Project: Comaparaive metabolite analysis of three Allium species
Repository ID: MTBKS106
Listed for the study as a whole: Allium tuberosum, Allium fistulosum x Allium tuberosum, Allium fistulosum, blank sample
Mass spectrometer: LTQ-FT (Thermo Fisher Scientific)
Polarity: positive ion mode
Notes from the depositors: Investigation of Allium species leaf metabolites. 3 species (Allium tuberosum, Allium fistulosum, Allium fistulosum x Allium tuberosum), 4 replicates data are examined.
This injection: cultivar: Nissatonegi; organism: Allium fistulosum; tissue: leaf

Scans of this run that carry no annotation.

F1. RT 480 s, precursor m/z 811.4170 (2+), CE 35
abundant [above 50% of base peak]: 680.0379; 736.3282; 737.0071 | less abundant [15-50%]: 666.0953; 681.0687; 788.1193; 1164.5366 | low abundance [below 15%]: 308.3015; 722.3532; 722.9793; 727.6260; 737.9184; 789.1179; 793.1758; 794.1053; 801.7437; 994.4697; 1065.5049; 1066.5631; 1165.5444; 1166.6866; 1221.5725; 1222.6415

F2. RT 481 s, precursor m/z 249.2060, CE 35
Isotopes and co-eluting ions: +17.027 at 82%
abundant [above 50% of base peak]: 173.1549 | less abundant [15-50%]: 115.0403 | low abundance [below 15%]: 100.9968; 117.1205; 175.0672; 205.1605; 230.9420

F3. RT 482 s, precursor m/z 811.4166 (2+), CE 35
abundant [above 50% of base peak]: 736.5610 | less abundant [15-50%]: 680.1148; 737.4990; 1164.5730 | low abundance [below 15%]: 666.1905; 681.0443; 722.6213; 727.9303; 787.8364; 788.4390; 789.2285; 793.1537; 794.0811; 802.1099; 1065.4725; 1066.5138; 1165.5908; 1221.5549; 1222.5420

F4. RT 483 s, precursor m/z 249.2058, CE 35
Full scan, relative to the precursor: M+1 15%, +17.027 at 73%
abundant [above 50% of base peak]: 173.0344 | less abundant [15-50%]: 115.0204 | low abundance [below 15%]: 101.0834; 117.0648; 175.0693; 202.8954; 205.1262; 230.9725

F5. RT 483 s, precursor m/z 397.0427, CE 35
abundant [above 50% of base peak]: 262.9282; 306.9504; 335.1294; 379.0089 | less abundant [15-50%]: 248.9941; 261.0677; 280.8976; 350.9765 | low abundance [below 15%]: 273.0916; 289.0701; 308.9285; 360.9311

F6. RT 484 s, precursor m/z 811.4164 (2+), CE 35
abundant [above 50% of base peak]: 736.5493 | less abundant [15-50%]: 680.0189; 737.5159; 788.1071; 1164.5092 | low abundance [below 15%]: 666.0843; 680.9932; 722.6364; 789.1569; 793.2532; 794.0860; 801.9175; 994.5267; 1065.4929; 1165.4847; 1221.5469; 1222.6523

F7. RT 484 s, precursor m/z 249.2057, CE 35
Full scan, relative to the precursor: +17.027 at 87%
abundant [above 50% of base peak]: 172.9890 | less abundant [15-50%]: 114.9764; 117.0943; 230.9600 | low abundance [below 15%]: 101.1029; 175.1032; 203.0241; 204.9695

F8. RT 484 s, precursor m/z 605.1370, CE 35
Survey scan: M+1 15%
abundant [above 50% of base peak]: 397.0247 | low abundance [below 15%]: 471.1288

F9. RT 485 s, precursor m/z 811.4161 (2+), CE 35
abundant [above 50% of base peak]: 736.5967 | less abundant [15-50%]: 679.8971; 680.5411; 737.5162; 1164.5137 | low abundance [below 15%]: 666.0456; 722.4031; 723.0551; 787.8813; 788.6037; 793.3887; 794.1643; 801.6745; 1065.5500; 1066.5479; 1165.5647; 1221.5686; 1222.5979

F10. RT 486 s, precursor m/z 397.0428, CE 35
abundant [above 50% of base peak]: 260.9783; 263.0306; 306.9007; 335.0016; 379.0484 | less abundant [15-50%]: 248.9888; 280.8501; 350.9796 | low abundance [below 15%]: 272.9065; 288.9820; 309.0150; 333.0090; 360.9084

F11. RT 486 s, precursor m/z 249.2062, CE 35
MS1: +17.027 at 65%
abundant [above 50% of base peak]: 172.9864 | less abundant [15-50%]: 114.9638 | low abundance [below 15%]: 101.0674; 117.0973; 175.0566; 204.9887; 231.0391

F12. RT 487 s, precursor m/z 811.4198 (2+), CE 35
abundant [above 50% of base peak]: 736.5898 | less abundant [15-50%]: 680.0334; 737.4621; 788.1047; 1164.5474 | low abundance [below 15%]: 665.7878; 666.4846; 680.9978; 722.6353; 727.7249; 788.9907; 793.2919; 801.7834; 1065.5011; 1165.4985; 1221.5292

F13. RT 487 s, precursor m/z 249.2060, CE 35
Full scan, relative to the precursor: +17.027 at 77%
abundant [above 50% of base peak]: 173.0087 | less abundant [15-50%]: 115.0735 | low abundance [below 15%]: 100.9714; 175.0392; 203.0108; 204.9672; 230.9363

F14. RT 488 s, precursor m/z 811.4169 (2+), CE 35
abundant [above 50% of base peak]: 736.5706 | less abundant [15-50%]: 679.8037; 680.5160; 737.4400; 788.1046; 1164.4937 | low abundance [below 15%]: 665.8377; 666.5621; 722.6800; 727.7031; 789.0731; 793.2133; 794.1115; 802.0738; 994.4382; 1065.4709; 1066.5011; 1165.5366; 1221.6372; 1222.6038

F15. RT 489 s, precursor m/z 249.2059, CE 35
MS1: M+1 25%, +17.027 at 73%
abundant [above 50% of base peak]: 173.0353 | less abundant [15-50%]: 115.0856 | low abundance [below 15%]: 101.1194; 117.0932; 175.1399; 202.9679; 205.0607; 230.9967

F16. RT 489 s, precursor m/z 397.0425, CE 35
abundant [above 50% of base peak]: 248.9986; 263.0661; 307.0352; 335.0800; 350.9917; 378.9404 | less abundant [15-50%]: 261.0797; 280.8757 | low abundance [below 15%]: 217.0205; 273.0755; 278.8008; 289.0771; 309.0251; 315.1147; 333.0403; 360.7921

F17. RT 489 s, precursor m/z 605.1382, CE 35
abundant [above 50% of base peak]: 396.9537 | low abundance [below 15%]: 471.0818

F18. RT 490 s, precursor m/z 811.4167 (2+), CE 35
abundant [above 50% of base peak]: 736.5547 | less abundant [15-50%]: 666.0861; 680.0649; 737.4874; 1164.4763 | low abundance [below 15%]: 680.8854; 722.5993; 727.6828; 728.5645; 787.9056; 788.5621; 793.2147; 801.6748; 994.4275; 1065.5092; 1066.5372; 1165.5507; 1221.6068

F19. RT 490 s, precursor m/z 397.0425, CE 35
abundant [above 50% of base peak]: 261.0361; 262.9140; 306.9194; 335.0700; 351.0103; 378.8786 | less abundant [15-50%]: 248.9699; 280.8603 | low abundance [below 15%]: 217.0007; 272.9500; 279.0189; 289.0541; 308.8523; 333.1032; 360.7852

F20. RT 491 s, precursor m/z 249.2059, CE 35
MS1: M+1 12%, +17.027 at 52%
abundant [above 50% of base peak]: 173.0240 | less abundant [15-50%]: 114.9798 | low abundance [below 15%]: 100.9773; 116.9528; 175.0180; 205.0201; 230.9634

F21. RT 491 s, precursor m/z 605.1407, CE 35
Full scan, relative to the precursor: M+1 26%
abundant [above 50% of base peak]: 396.9936 | low abundance [below 15%]: 471.0604

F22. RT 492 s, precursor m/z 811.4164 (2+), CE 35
abundant [above 50% of base peak]: 680.0876; 736.5898 | less abundant [15-50%]: 737.4756; 788.1089 | low abundance [below 15%]: 665.7915; 666.4016; 680.8552; 722.6085; 727.7246; 789.1115; 793.2265; 801.7597; 1065.5056; 1164.5492; 1165.5656; 1221.5729; 1222.6069

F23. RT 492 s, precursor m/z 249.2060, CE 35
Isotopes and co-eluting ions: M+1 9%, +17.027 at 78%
abundant [above 50% of base peak]: 173.0900 | less abundant [15-50%]: 115.0755 | low abundance [below 15%]: 101.0082; 117.0972; 174.9928; 203.0639; 205.0072; 230.9769

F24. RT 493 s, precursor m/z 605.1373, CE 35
abundant [above 50% of base peak]: 396.9840 | low abundance [below 15%]: 471.0920

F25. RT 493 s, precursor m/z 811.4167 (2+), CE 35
abundant [above 50% of base peak]: 736.3012; 737.0584 | less abundant [15-50%]: 666.1044; 679.7849; 680.5157; 722.6365; 788.0994; 1164.4962; 1165.5148 | low abundance [below 15%]: 727.7306; 789.1174; 793.2576; 801.8007; 994.6153; 1065.5281; 1066.5964; 1166.5632; 1221.5613; 1222.5857

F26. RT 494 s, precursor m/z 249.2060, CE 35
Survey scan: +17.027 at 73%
abundant [above 50% of base peak]: 173.0814 | less abundant [15-50%]: 115.0624; 117.0152 | low abundance [below 15%]: 101.0650; 174.9994; 203.0517; 205.1173; 230.9366

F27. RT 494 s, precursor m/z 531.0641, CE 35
abundant [above 50% of base peak]: 397.0066

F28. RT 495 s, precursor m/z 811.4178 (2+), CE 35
abundant [above 50% of base peak]: 736.6031 | less abundant [15-50%]: 680.0800; 737.4969; 1164.5673 | low abundance [below 15%]: 666.1127; 680.9996; 722.7154; 727.7855; 787.7629; 788.5754; 793.3163; 802.0606; 1065.4415; 1066.4825; 1165.5825; 1221.5012; 1222.6270

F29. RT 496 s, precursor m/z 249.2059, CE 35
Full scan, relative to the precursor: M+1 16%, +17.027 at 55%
abundant [above 50% of base peak]: 173.1826 | less abundant [15-50%]: 115.1043; 230.9974 | low abundance [below 15%]: 101.0768; 117.0124; 175.0608; 187.1219; 203.0273; 205.0664

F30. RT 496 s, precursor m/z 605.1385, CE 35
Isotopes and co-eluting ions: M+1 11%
abundant [above 50% of base peak]: 397.0054 | low abundance [below 15%]: 471.1024
